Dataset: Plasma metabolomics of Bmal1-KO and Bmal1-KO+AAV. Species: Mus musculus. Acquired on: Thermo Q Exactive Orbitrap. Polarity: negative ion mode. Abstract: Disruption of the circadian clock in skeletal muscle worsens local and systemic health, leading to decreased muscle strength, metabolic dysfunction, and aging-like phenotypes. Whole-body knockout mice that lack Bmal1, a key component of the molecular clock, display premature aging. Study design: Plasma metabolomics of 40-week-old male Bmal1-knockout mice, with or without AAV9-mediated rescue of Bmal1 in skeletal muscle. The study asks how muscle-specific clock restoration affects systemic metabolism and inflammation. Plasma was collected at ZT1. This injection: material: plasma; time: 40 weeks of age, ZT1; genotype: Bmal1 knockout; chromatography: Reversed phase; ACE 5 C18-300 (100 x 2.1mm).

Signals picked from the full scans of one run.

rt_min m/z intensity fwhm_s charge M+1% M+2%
0.69 775.341 1.0e5 1 2 119 -
0.69 832.332 1.0e5 1 - - -
0.69 695.856 9.8e4 2 - - -
0.69 486.868 9.1e4 1 - - -
0.69 664.871 9.0e4 1 - - -
0.69 928.835 6.9e5 2 1 20 -
0.69 800.847 6.8e5 2 1 18 -
0.69 766.852 5.6e5 2 - - -
0.69 868.834 4.7e5 2 1 22 -
0.69 902.827 4.6e5 2 1 24 -
0.69 756.818 4.4e5 2 - - -
0.69 732.859 4.2e5 2 1 20 -
0.69 826.857 4.0e5 2 1 16 -
0.69 842.829 3.3e5 1 1 27 -
0.69 774.841 3.2e5 2 1 39 -
0.69 936.822 2.7e5 1 1 28 -
0.69 910.815 2.7e5 1 1 41 -
0.69 970.815 2.4e5 1 - - -
0.69 835.340 1.8e5 2 2 80 -
0.69 801.348 1.7e5 2 2 71 -
0.69 767.355 1.7e5 1 - - -
0.69 793.361 1.6e5 1 - - -
0.69 816.817 1.6e5 1 - - -
0.69 450.905 1.5e5 2 - - -
0.69 903.329 1.5e5 1 2 75 -
0.69 382.919 1.4e5 2 - - -
0.69 733.359 1.4e5 1 2 61 -
0.69 809.335 1.2e5 1 - - -
0.69 861.346 1.1e5 2 - - -
0.69 380.904 1.1e5 2 - - -
0.69 967.804 1.1e5 2 - - -
0.69 937.321 9.9e4 1 2 79 -
0.69 941.797 8.7e4 1 - - -
0.69 944.808 6.7e5 2 1 25 14
0.69 620.845 6.0e5 2 - - -
0.69 552.857 5.8e5 2 1 10 21
0.69 254.916 5.6e5 1 - - -
0.69 688.832 5.1e5 2 - - -
0.69 484.870 5.0e5 2 - - -
0.69 824.805 4.1e5 1 - - -
0.69 322.904 3.2e5 1 - - -
0.69 892.793 3.0e5 2 - - -
0.69 690.880 2.8e5 2 - - -
0.69 416.882 2.4e5 2 - - -
0.69 960.782 2.4e5 1 - - -
0.69 706.852 1.8e5 1 - - -
0.69 869.333 1.7e5 1 2 61 -
0.69 952.796 1.4e5 1 - - -
0.69 622.843 1.4e5 2 - - -
0.69 725.373 1.1e5 2 - - -
0.69 877.323 9.6e4 2 - - -
0.69 911.315 9.5e4 1 2 117 -
0.69 690.829 8.1e4 1 - - -
0.70 186.929 4.4e5 1 - - -
0.70 196.947 4.0e5 2 - - -
0.70 164.947 3.9e5 1 - - -
0.70 787.843 2.1e5 1 - - -
0.70 348.895 2.1e5 2 - - -
0.70 986.788 1.4e5 1 - - -
0.70 735.832 1.2e5 1 - - -
0.70 803.821 1.0e5 1 1 74 -
0.70 720.850 9.8e4 1 - - -
0.70 919.801 8.5e4 1 - - -
0.70 280.908 7.8e4 1 - - -
0.70 736.825 7.8e4 1 - - -
0.70 782.830 6.0e5 1 - - -
0.70 528.852 5.1e5 1 - - -
0.70 716.842 3.6e5 1 - - -
0.70 596.839 3.6e5 1 - - -
0.70 164.957 1.8e5 1 - - -
0.70 976.760 9.6e4 1 - - -
0.70 584.813 6.6e5 1 - - -
0.70 516.826 6.5e5 1 - - -
0.70 518.823 5.9e5 1 - - -
0.70 626.797 5.6e5 1 - - -
0.70 704.814 5.1e5 1 - - -
0.70 460.865 5.0e5 1 - - -
0.70 324.890 4.8e5 1 - - -
0.70 652.802 4.6e5 1 - - -
0.70 392.877 4.2e5 1 - - -
0.70 352.912 4.1e5 1 - - -
0.70 96.969 2.4e5 2 - - -
0.70 300.902 1.6e5 1 - - -
0.70 244.888 1.3e5 1 - - -
0.70 368.890 1.1e5 1 - - -
0.71 314.861 7.2e5 1 - - -
0.71 380.851 6.5e5 1 - - -
0.71 448.838 6.1e5 1 - - -
0.71 618.766 6.0e5 1 - - -
0.71 548.781 5.9e5 1 - - -
0.71 506.797 5.4e5 1 - - -
0.71 450.836 5.3e5 1 - - -
0.71 508.794 5.0e5 1 - - -
0.71 438.810 4.9e5 1 - - -
0.71 616.769 4.9e5 1 - - -
0.71 382.848 4.8e5 1 - - -
0.71 566.753 4.7e5 1 - - -
0.71 574.785 4.7e5 1 - - -
0.71 576.781 4.2e5 1 - - -
0.71 610.735 4.0e5 1 - - -
0.71 426.829 3.7e5 1 - - -
0.71 564.756 3.6e5 1 - - -
0.71 606.740 3.5e5 1 - - -
0.71 368.870 3.5e5 1 - - -
0.71 676.724 3.5e5 1 - - -
0.71 284.924 3.3e5 1 - - -
0.71 256.902 2.9e5 1 - - -
0.71 622.714 2.7e5 1 - - -
0.71 232.914 1.7e5 1 - - -
0.71 186.918 1.4e5 1 - - -
0.71 166.924 1.1e5 1 - - -
0.71 540.750 6.5e5 1 - - -
0.71 358.842 5.9e5 1 - - -
0.71 370.822 5.5e5 1 - - -
0.71 598.708 5.3e5 1 - - -
0.71 608.737 5.2e5 1 - - -
0.71 440.807 5.1e5 1 - - -
0.71 498.766 5.1e5 1 - - -
0.71 542.747 4.8e5 1 - - -
0.71 484.788 4.7e5 1 - - -
0.71 614.682 4.7e5 1 - - -
0.71 556.724 4.4e5 1 - - -
0.71 600.705 4.3e5 1 - - -
0.71 538.752 4.2e5 1 - - -
0.71 624.712 3.8e5 1 - - -
0.71 496.768 3.7e5 1 - - -
0.71 616.680 3.5e5 1 - - -
0.71 164.927 3.2e5 2 - - -
0.71 596.710 3.1e5 1 - - -
0.71 626.710 2.9e5 1 - - -
0.71 558.721 2.7e5 1 - - -
0.71 500.763 2.5e5 1 - - -
0.71 666.696 2.5e5 1 - - -
0.71 554.727 2.4e5 1 - - -
0.71 668.692 2.4e5 1 - - -
0.71 682.671 2.1e5 1 - - -
0.71 640.688 1.6e5 1 - - -
0.71 154.928 1.5e5 1 - - -
0.71 274.895 1.4e5 1 - - -
0.71 342.882 1.2e5 1 - - -
0.71 418.798 1.1e5 1 - - -
0.71 530.721 7.3e5 1 - - -
0.71 470.766 7.3e5 1 - - -
0.71 244.876 6.9e5 2 - - -
0.71 488.737 6.7e5 1 - - -
0.71 216.937 6.5e5 2 - - -
0.71 372.819 6.1e5 1 - - -
0.71 588.679 6.0e5 1 - - -
0.71 590.676 5.9e5 1 - - -
0.71 430.778 5.9e5 1 - - -
0.71 416.801 5.2e5 1 - - -
0.71 246.873 4.5e5 2 - - -
0.71 546.695 4.3e5 1 - - -
0.71 528.723 4.1e5 1 - - -
0.71 292.852 3.1e5 1 - - -
0.71 592.673 2.8e5 1 - - -
0.71 674.637 2.8e5 1 - - -
0.71 476.755 2.7e5 1 - - -
0.71 534.716 2.6e5 1 - - -
0.71 658.663 2.5e5 1 - - -
0.71 656.667 2.4e5 1 - - -
0.71 350.810 2.2e5 2 - - -
0.71 672.641 2.1e5 1 - - -
0.71 618.679 1.9e5 1 - - -
0.71 838.483 1.9e5 1 - - -
0.71 630.655 1.8e5 1 - - -
0.71 632.655 1.8e5 1 - - -
0.71 612.685 1.7e5 1 - - -
0.71 492.730 1.7e5 1 - - -
0.71 666.606 1.6e5 1 - - -
0.71 504.710 1.4e5 2 - - -
0.71 706.593 1.2e5 1 - - -
0.71 446.752 1.2e5 1 - - -
0.72 360.793 7.3e5 3 - - -
0.72 402.778 6.9e5 2 - - -
0.72 520.692 6.9e5 2 - - -
0.72 406.772 6.4e5 2 - - -
0.72 604.653 6.1e5 1 - - -
0.72 532.718 6.0e5 1 - - -
0.72 606.651 5.9e5 1 - - -
0.72 364.788 5.1e5 3 - - -
0.72 486.740 4.5e5 1 - - -
0.72 582.644 4.4e5 2 - - -
0.72 428.781 4.2e5 1 - - -
0.72 422.746 4.2e5 3 - - -
0.72 490.734 4.1e5 1 - - -
0.72 548.692 3.9e5 1 - - -
0.72 524.686 3.5e5 2 - - -
0.72 518.694 3.5e5 1 - - -
0.72 586.681 3.2e5 1 - - -
0.72 638.604 2.8e5 2 - - -
0.72 648.635 2.8e5 1 - - -
0.72 622.626 2.8e5 2 - - -
0.72 432.775 2.6e5 1 - - -
0.72 608.648 2.6e5 1 - - -
0.72 662.612 2.4e5 1 - - -
0.72 620.628 2.3e5 1 - - -
0.72 664.610 2.3e5 1 - - -
0.72 408.768 2.2e5 2 - - -
0.72 636.606 2.2e5 1 - - -
0.72 646.636 2.2e5 1 - - -
0.72 544.698 2.1e5 1 - - -
0.72 550.689 1.9e5 1 - - -
0.72 584.642 1.9e5 1 - - -
0.72 602.656 1.8e5 2 - - -
0.72 562.669 1.7e5 2 - - -
0.72 564.666 1.6e5 2 - - -
0.72 650.633 1.5e5 1 - - -
0.72 156.895 1.5e5 1 - - -
0.72 712.540 1.5e5 1 - - -
0.72 840.482 1.4e5 1 - - -
0.72 602.703 1.4e5 1 - - -
0.72 724.563 1.3e5 1 - - -
0.72 506.708 1.2e5 1 - - -
0.72 460.737 6.6e5 2 - - -
0.72 578.651 6.2e5 2 - - -
0.72 598.617 5.8e5 2 - - -
0.72 538.663 5.7e5 2 - - -
0.72 536.666 5.5e5 2 - - -
0.72 140.918 5.5e5 2 - - -
0.72 466.728 4.7e5 2 - - -
0.72 164.909 4.5e5 3 - - -
0.72 482.702 4.3e5 2 - - -
0.72 213.085 3.5e5 2 - - -
0.72 84.990 3.5e5 2 - - -
0.72 178.978 3.1e5 2 - - -
0.72 574.613 2.9e5 2 - - -
0.72 534.669 2.8e5 2 - - -
0.72 566.625 2.7e5 2 - - -
0.72 830.450 2.5e5 2 - - -
0.72 576.653 2.3e5 2 - - -
0.72 828.455 2.2e5 2 - - -
0.72 656.577 2.1e5 2 - - -
0.72 600.616 2.1e5 2 - - -
0.72 686.535 2.0e5 2 - - -
0.72 832.450 2.0e5 1 - - -
0.72 680.586 1.9e5 1 - - -
0.72 652.581 1.9e5 2 - - -
0.72 640.601 1.5e5 2 - - -
0.72 624.623 1.5e5 1 - - -
0.72 722.566 1.3e5 1 - - -
0.72 714.534 1.2e5 1 - - -
0.72 856.455 1.2e5 1 - - -
0.72 816.380 1.1e5 1 - - -
0.72 484.699 1.1e5 1 - - -
0.72 510.663 7.4e5 3 - - -
0.72 568.621 7.2e5 2 - - -
0.72 512.660 7.0e5 3 - - -
0.72 340.781 7.0e5 3 - - -
0.72 450.708 6.8e5 3 - - -
0.72 572.616 6.8e5 2 - - -
0.72 138.921 6.4e5 2 - - -
0.72 594.625 6.4e5 2 - - -
0.72 476.711 5.2e5 2 - - -
0.72 130.983 4.2e5 1 - - -
0.72 514.657 4.1e5 3 - - -
0.72 610.599 4.1e5 2 - - -
0.72 540.660 3.0e5 2 - - -
0.72 592.628 2.2e5 2 - - -
0.72 458.696 2.2e5 2 - - -
0.72 728.515 2.0e5 2 - - -
0.72 516.654 1.7e5 3 - - -
0.72 696.564 1.6e5 2 - - -
0.72 802.452 1.5e5 1 - - -
0.72 661.526 1.4e5 2 - - -
0.72 128.892 1.4e5 2 - - -
0.73 612.596 5.2e5 2 - - -
0.73 628.575 4.3e5 2 - - -
0.73 590.587 4.1e5 2 - - -
0.73 818.433 3.7e5 2 - - -
0.73 654.581 3.2e5 2 - - -
0.73 614.594 3.2e5 2 - - -
0.73 496.679 3.0e5 2 - - -
0.73 524.640 3.0e5 2 - - -
0.73 796.418 3.0e5 3 - - -
0.73 552.640 2.9e5 2 - - -
0.73 436.723 2.4e5 2 - - -
0.73 670.556 2.4e5 2 - - -
0.73 846.426 1.9e5 2 - - -
0.73 342.778 1.8e5 1 - - -
0.73 688.529 1.6e5 2 - - -
0.73 616.592 1.2e5 2 - - -
0.73 466.682 6.8e5 3 - - -
0.73 526.637 6.7e5 3 - - -
0.73 820.429 5.0e5 2 - - -
0.73 398.740 4.5e5 3 - - -
0.73 356.756 4.1e5 2 - - -
0.73 418.752 3.8e5 3 - - -
0.73 794.420 3.6e5 3 - - -
0.73 646.550 3.5e5 2 - - -
0.73 704.507 2.9e5 2 - - -
0.73 630.573 2.9e5 2 - - -
0.73 804.456 2.6e5 1 - - -
0.73 508.666 2.5e5 3 - - -
0.73 532.629 2.2e5 2 - - -
0.73 706.510 1.8e5 1 - - -
0.73 878.377 1.7e5 1 - - -
0.73 592.583 1.6e5 2 - - -
0.73 130.889 1.6e5 2 - - -
0.73 416.711 1.4e5 2 - - -
0.73 880.376 1.2e5 1 - - -
0.73 156.877 6.7e5 6 - - -
0.73 600.570 6.4e5 2 - - -
0.73 530.631 6.1e5 2 - - -
0.73 392.749 5.8e5 3 - - -
0.73 408.723 5.5e5 3 - - -
0.73 238.842 5.0e5 3 - - -
0.73 414.714 4.9e5 3 - - -
0.73 836.401 4.6e5 2 - - -
0.73 644.552 3.7e5 2 - - -
0.73 366.739 3.6e5 2 - - -
0.73 494.682 3.5e5 2 - - -
0.73 662.524 3.4e5 2 - - -
0.73 582.598 3.3e5 2 - - -
0.73 702.511 2.8e5 2 - - -
0.73 598.571 2.1e5 2 - - -
0.73 424.744 1.8e5 2 - - -
0.73 657.509 1.6e5 2 - - -
0.73 216.833 1.4e5 3 - - -
0.73 668.558 1.3e5 2 - - -
0.74 298.797 6.4e5 2 - - -
0.74 544.608 5.9e5 2 - - -
0.74 426.694 5.2e5 2 - - -
0.74 620.542 4.2e5 3 - - -
0.74 546.606 3.7e5 2 - - -
0.74 370.733 3.6e5 2 - - -
0.74 834.403 3.6e5 2 - - -
0.74 838.403 3.5e5 1 - - -
0.74 480.616 3.1e5 3 - - -
0.74 676.504 3.0e5 3 - - -
0.74 850.373 2.6e5 2 - - -
0.74 566.582 2.6e5 3 - - -
0.74 718.484 2.6e5 2 - - -
0.74 642.555 2.3e5 2 - - -
0.74 626.578 2.1e5 2 - - -
0.74 680.495 1.9e5 2 - - -
0.74 762.467 1.8e5 1 - - -
0.74 736.458 1.7e5 2 - - -
0.74 669.512 1.7e5 1 - - -
0.74 316.722 1.7e5 2 - - -
0.74 685.489 1.5e5 1 - - -
0.74 304.743 5.7e5 3 - - -
0.74 308.780 5.5e5 2 - - -
0.74 242.790 4.7e5 3 - - -
0.74 230.810 4.6e5 5 - - -
0.74 660.525 3.5e5 2 - - -
0.74 362.701 3.4e5 4 - - -
0.74 852.372 3.3e5 2 - - -
0.74 240.793 3.2e5 4 - - -
0.74 678.502 3.2e5 3 - - -
0.74 616.546 3.0e5 2 - - -
0.74 868.351 2.3e5 2 - - -
0.74 862.398 2.0e5 2 - - -
0.74 664.518 1.9e5 1 - - -
0.74 492.684 1.8e5 2 - - -
0.74 490.644 1.8e5 2 - - -
0.74 432.639 1.7e5 2 - - -
0.74 844.429 1.6e5 2 - - -
0.74 856.374 1.6e5 2 - - -
0.74 730.509 1.5e5 2 - - -
0.74 540.615 1.4e5 2 - - -
0.74 376.767 1.3e5 2 - - -
0.74 318.719 1.3e5 2 - - -
0.74 368.735 5.7e5 2 - - -
0.74 608.512 5.4e5 2 - - -
0.74 290.766 5.0e5 3 - - -
0.74 428.691 4.6e5 2 - - -
0.74 618.545 4.6e5 3 - - -
0.74 610.510 4.5e5 3 - - -
0.74 542.611 4.4e5 2 - - -
0.74 488.647 4.3e5 2 - - -
0.74 312.774 4.2e5 2 - - -
0.74 606.559 3.6e5 2 - - -
0.74 244.787 3.4e5 4 - - -
0.74 474.670 3.0e5 2 - - -
0.74 720.482 2.9e5 2 - - -
0.74 490.598 2.9e5 2 - - -
0.74 348.724 2.7e5 3 - - -
0.74 424.697 2.7e5 2 - - -
0.74 434.637 2.1e5 2 - - -
0.74 430.689 2.0e5 2 - - -
0.74 622.540 2.0e5 3 - - -
0.74 556.635 2.0e5 2 - - -
0.74 870.347 1.9e5 2 - - -
0.74 320.806 1.9e5 3 - - -
0.74 548.602 1.8e5 2 - - -
0.74 252.819 1.8e5 2 - - -
0.74 422.657 1.8e5 2 - - -
0.74 372.730 1.7e5 2 - - -
0.74 250.821 1.6e5 2 - - -
0.74 374.681 1.6e5 2 - - -
0.74 734.460 1.6e5 2 - - -
0.74 626.533 1.5e5 2 - - -
0.74 872.349 1.3e5 2 - - -
0.74 306.740 1.3e5 3 - - -
0.74 608.557 1.2e5 2 - - -
0.74 653.535 1.2e5 1 - - -
0.74 707.474 1.1e5 1 - - -
0.75 172.022 4.1e5 2 - - -
0.75 120.928 3.9e5 3 - - -
